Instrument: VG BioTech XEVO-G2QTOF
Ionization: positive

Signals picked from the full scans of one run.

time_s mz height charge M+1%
3 182.983 4.8e2 - -
4 163.938 4.4e2 - -
5 143.959 3.4e2 - -
5 163.941 6.2e2 1 9
6 163.938 5.3e2 - -
7 118.942 3.7e2 - -
7 130.967 4.7e2 - -
7 145.930 4.0e2 - -
7 182.984 4.7e2 - -
8 113.963 5.9e2 - -
8 186.957 6.5e2 - -
10 159.967 3.6e2 - -
10 163.940 5.7e2 1 13
10 182.988 3.8e2 - -
11 182.984 4.1e2 - -
11 186.960 4.8e2 - -
12 130.964 3.9e2 - -
12 145.931 3.5e2 - -
13 113.967 4.2e2 - -
13 163.940 6.1e2 - -
13 130.966 4.7e2 - -
14 113.963 5.9e2 - -
14 130.968 4.2e2 - -
14 163.940 6.1e2 1 19
15 130.965 4.0e2 - -
17 186.953 4.7e2 - -
17 182.984 3.5e2 - -
18 186.956 7.6e2 - -
19 135.945 7.8e2 - -
21 143.958 3.6e2 - -
22 182.984 4.1e2 - -
22 118.941 3.8e2 - -
23 128.952 5.4e2 - -
23 163.940 5.4e2 - -
24 143.959 3.4e2 - -
25 182.983 4.0e2 - -
26 135.944 6.7e2 1 17
26 113.964 5.6e2 - -
27 163.938 4.2e2 - -
27 163.942 4.6e2 - -
28 182.985 4.0e2 - -
28 159.968 3.5e2 - -
29 182.984 4.3e2 - -
30 163.937 5.0e2 - -
30 143.956 4.0e2 - -
30 145.929 3.5e2 - -
31 130.966 4.8e2 - -
31 143.959 3.3e2 - -
32 128.950 7.9e2 - -
34 135.947 6.1e2 - -
34 118.946 3.5e2 - -
36 182.985 3.5e2 1 20
38 130.966 5.7e2 - -
38 143.960 4.4e2 - -
38 182.988 3.6e2 - -
38 163.939 5.6e2 - -
39 113.964 5.1e2 - -
40 145.932 3.3e2 - -
41 186.955 7.0e2 1 13
41 129.139 4.0e2 - -
41 146.165 6.8e2 - -
42 149.951 3.5e2 - -
42 158.965 3.8e2 - -
42 87.997 3.4e2 - -
42 231.914 3.4e2 - -
42 263.933 4.7e2 - -
42 148.975 3.7e2 - -
43 134.996 8.9e2 - -
43 265.931 4.6e2 - -
43 218.951 4.0e2 - -
43 268.948 8.6e2 - -
43 88.991 4.8e2 - -
43 153.949 4.7e2 - -
43 428.898 3.6e2 - -
43 426.900 6.3e2 - -
43 116.986 6.2e2 - -
43 412.922 4.0e2 - -
43 428.892 4.0e2 - -
43 143.996 3.5e2 - -
43 130.965 7.5e2 - -
43 269.951 4.5e2 - -
43 384.922 4.1e2 - -
43 383.927 3.7e2 - -
43 314.951 3.6e2 - -
43 312.921 9.8e2 - -
43 222.907 6.7e2 - -
43 382.927 5.5e2 - -
43 244.912 5.5e2 - -
43 442.881 5.1e2 - -
43 68.984 5.0e2 - -
43 238.884 3.6e2 - -
43 224.991 9.0e2 - -
43 199.943 6.0e2 - -
43 239.966 4.7e2 - -
43 398.908 4.6e2 - -
43 107.002 3.4e2 - -
43 152.037 9.5e2 - -
43 151.950 6.4e2 - -
43 232.926 6.0e2 - -
44 242.916 8.0e2 - -
